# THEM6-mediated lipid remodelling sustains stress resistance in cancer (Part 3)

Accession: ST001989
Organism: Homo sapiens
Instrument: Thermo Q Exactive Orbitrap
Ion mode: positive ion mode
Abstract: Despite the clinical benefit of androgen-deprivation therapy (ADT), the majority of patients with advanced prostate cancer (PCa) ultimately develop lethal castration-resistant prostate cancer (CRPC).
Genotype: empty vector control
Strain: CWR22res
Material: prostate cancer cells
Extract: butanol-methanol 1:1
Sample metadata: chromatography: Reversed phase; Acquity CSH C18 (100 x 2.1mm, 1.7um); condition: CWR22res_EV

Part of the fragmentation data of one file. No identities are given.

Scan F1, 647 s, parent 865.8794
66.903	33
104.070	31
139.154	29
341.351	100
363.235	33
391.251	37
538.011	50
579.578	64
823.725	46

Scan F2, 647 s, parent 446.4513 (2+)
69.070	2
74.060	2
85.853	1
95.086	1
97.101	1
111.611	1
192.701	1
265.253	1
268.299	11
269.301	2
283.802	2
287.307	1
296.810	5
297.312	1
305.816	1
314.328	8
314.830	2
338.304	14
338.341	1
339.308	2
341.351	10
342.353	1
385.444	1
437.446	5
437.942	8
438.440	2
446.450	100
554.595	2

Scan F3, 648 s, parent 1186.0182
106.880	7
177.141	8
186.985	8
224.119	8
263.257	7
277.753	7
335.194	7
410.865	7
522.546	9
555.740	8
591.494	41
599.673	8
617.509	100
630.644	8
751.335	8
864.415	9
1165.022	9

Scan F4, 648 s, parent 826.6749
184.073	42
252.268	13
264.268	100
264.296	4
282.278	11
616.599	16
628.501	4
628.601	68
630.619	11
646.610	27
808.656	11

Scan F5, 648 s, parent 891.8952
162.981	8
266.223	8
341.351	100
605.596	72
891.892	48

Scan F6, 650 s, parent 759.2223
65.080	24
94.986	25
150.183	30
239.095	36
299.062	100
300.060	35
430.090	47

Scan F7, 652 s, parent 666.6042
93.963	66
174.997	86
179.925	75
295.040	100
298.824	92

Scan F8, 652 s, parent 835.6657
87.946	43
142.948	60
196.177	43
299.994	40
357.814	45
425.263	51
463.311	43
644.240	42
652.597	100
732.425	47
776.583	76
835.657	82

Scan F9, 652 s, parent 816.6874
184.073	100

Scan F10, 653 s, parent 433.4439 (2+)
64.384	5
91.293	7
111.123	8
111.687	6
119.222	6
134.207	6
146.818	6
268.299	11
300.651	6
312.290	9
314.329	8
341.351	14
424.436	8
433.442	100
577.224	9

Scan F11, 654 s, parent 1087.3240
92.872	68
216.771	87
449.047	82
1019.709	100

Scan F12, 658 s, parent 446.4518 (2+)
62.934	1
70.557	1
76.281	1
81.069	2
83.845	1
91.292	2
97.101	2
121.100	1
192.700	2
268.299	10
283.802	3
287.304	2
296.811	5
305.816	2
314.328	7
314.828	2
335.866	2
338.304	14
339.309	3
341.352	11
437.445	7
437.943	6
438.436	4
446.450	100
554.591	2
577.560	2
691.141	2

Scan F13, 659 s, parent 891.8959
77.052	32
82.103	35
141.837	37
341.351	100
484.196	34
527.659	42
543.166	38
577.649	35
605.599	92
891.902	44

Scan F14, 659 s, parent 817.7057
184.073	100
185.076	18
186.078	5
549.387	3

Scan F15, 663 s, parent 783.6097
59.921	71
124.151	73
157.982	76
242.726	84
336.784	100

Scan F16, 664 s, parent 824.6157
77.881	11
87.069	13
103.878	15
105.965	14
184.073	38
397.364	27
495.036	15
683.594	100
710.460	19
710.950	17

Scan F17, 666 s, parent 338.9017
87.516	3
90.820	3
142.948	100
185.122	3

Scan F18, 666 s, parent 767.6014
75.047	12
301.921	14
382.731	15
437.887	15
479.292	15
717.510	17
767.603	100

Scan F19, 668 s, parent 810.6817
80.958	7
176.112	8
261.277	9
262.252	100
264.268	18
319.929	11
440.886	10
466.131	9
612.602	20
630.612	36
792.660	24

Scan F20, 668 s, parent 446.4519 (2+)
72.870	3
74.700	4
154.459	4
268.298	12
314.328	8
314.829	6
323.932	5
338.305	12
341.351	9
403.942	4
437.443	8
437.937	9
446.450	100
548.971	5
625.544	5
827.009	5
874.373	5

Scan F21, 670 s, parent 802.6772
184.073	100
185.076	5
802.667	5

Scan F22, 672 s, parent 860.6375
60.522	18
63.295	18
167.368	21
203.745	21
233.626	22
317.770	22
675.628	100

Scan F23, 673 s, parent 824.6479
112.027	40
145.946	56
262.079	51
319.139	50
697.617	56
709.172	54
765.568	100
824.646	89

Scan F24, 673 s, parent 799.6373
87.115	55
165.913	52
260.319	56
536.660	58
740.553	100
799.632	92

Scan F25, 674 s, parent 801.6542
184.073	100
185.077	4

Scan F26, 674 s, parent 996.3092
180.081	26
244.283	28
355.067	100
420.314	32

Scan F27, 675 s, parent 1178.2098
83.306	66
91.378	65
93.721	74
111.672	67
188.993	92
220.446	96
763.381	97
955.319	100

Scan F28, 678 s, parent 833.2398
73.047	13
91.057	5
108.089	5
114.030	5
149.043	8
167.055	9
202.121	5
221.084	15
225.042	12
239.094	33
240.095	16
281.049	13
299.060	60
300.061	22
355.069	100
356.069	78
359.027	15
415.034	8
416.035	15
429.087	9
430.085	13

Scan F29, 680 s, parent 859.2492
168.819	86
196.979	88
207.193	91
261.879	87
295.830	97
310.031	88
343.163	91
429.890	100
451.065	93

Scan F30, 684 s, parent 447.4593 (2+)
63.077	5
63.982	5
65.808	5
67.369	5
71.658	6
91.293	9
94.756	5
101.169	6
146.598	7
149.024	7
159.341	6
268.297	12
340.320	7
447.457	100
454.448	6
489.249	8
599.628	7

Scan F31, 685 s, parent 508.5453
63.924	5
70.957	4
107.977	5
310.955	5
324.747	5
508.543	100

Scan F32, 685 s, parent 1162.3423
110.856	73
111.998	69
164.825	81
216.945	75
355.072	100
593.246	78
660.126	88

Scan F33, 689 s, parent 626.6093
62.044	69
382.269	95
529.216	99
555.451	100

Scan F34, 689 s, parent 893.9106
83.913	15
111.044	15
167.005	16
284.803	17
341.350	100
426.829	18
508.672	18
607.609	37
826.629	22

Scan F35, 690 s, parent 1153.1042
80.042	4
115.050	4
313.236	7
313.272	100
318.764	5
453.769	4
533.436	5
537.526	21
563.539	51

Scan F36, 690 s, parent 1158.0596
106.044	5
192.928	5
241.155	5
335.942	5
482.871	7
500.129	5
541.250	6
577.514	46
603.531	100
707.086	5

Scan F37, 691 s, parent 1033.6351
97.952	14
142.904	14
454.043	19
484.740	19
778.605	28
837.679	100
847.636	19
847.795	21

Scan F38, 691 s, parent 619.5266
53.926	4
94.123	6
99.976	5
124.050	5
373.336	7
619.526	100

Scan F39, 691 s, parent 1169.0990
150.114	21
313.272	90
341.305	95
426.137	25
537.521	30
579.530	100

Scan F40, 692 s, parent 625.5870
97.873	44
139.903	50
183.812	49
329.222	49
590.560	100
594.920	57
601.285	58

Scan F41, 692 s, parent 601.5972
53.025	63
347.871	86
473.412	100
566.543	100

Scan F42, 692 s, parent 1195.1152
313.272	100
341.303	24
579.532	44
960.013	25
1161.696	30

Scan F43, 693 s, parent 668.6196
53.601	83
58.589	71
59.770	76
60.758	91
76.677	73
83.724	81
85.348	80
110.598	76
126.247	80
157.024	90
160.317	90
171.269	90
237.647	100
287.585	92
294.239	90
295.606	91

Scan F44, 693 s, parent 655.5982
58.013	9
59.060	100
187.968	11
347.335	13
404.475	12
404.728	14
611.867	15
621.984	14

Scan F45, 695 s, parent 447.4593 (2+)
70.359	1
71.086	2
74.060	3
89.795	2
268.299	10
296.808	2
297.312	2
314.329	8
340.321	10
341.354	9
344.639	2
438.452	5
438.950	6
447.458	100
554.598	2
577.373	2

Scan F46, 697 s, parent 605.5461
54.921	55
56.060	47
61.999	51
75.925	53
83.105	59
116.010	100
200.061	59
266.025	63
573.342	69
605.554	99

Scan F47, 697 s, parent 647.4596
63.056	11
64.981	10
99.958	13
266.206	11
304.938	11
340.323	10
348.278	11
390.713	13
402.887	12
647.452	100

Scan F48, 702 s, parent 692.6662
56.058	42
103.859	36
117.082	43
264.267	100
443.671	47
593.451	46
630.613	86

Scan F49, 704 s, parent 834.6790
64.013	5
68.904	6
123.147	8
139.882	7
184.073	9
201.966	7
230.252	6
279.846	8
357.265	7
612.203	7
761.367	8
834.678	100

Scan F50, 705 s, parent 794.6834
58.900	80
85.870	79
108.916	95
287.073	100
457.826	95

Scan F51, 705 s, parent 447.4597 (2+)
63.935	4
74.059	5
77.167	4
91.293	9
96.214	4
105.167	4
114.642	4
132.677	4
245.319	5
248.579	5
268.299	8
340.319	14
341.351	9
447.458	100
600.676	5
611.100	5
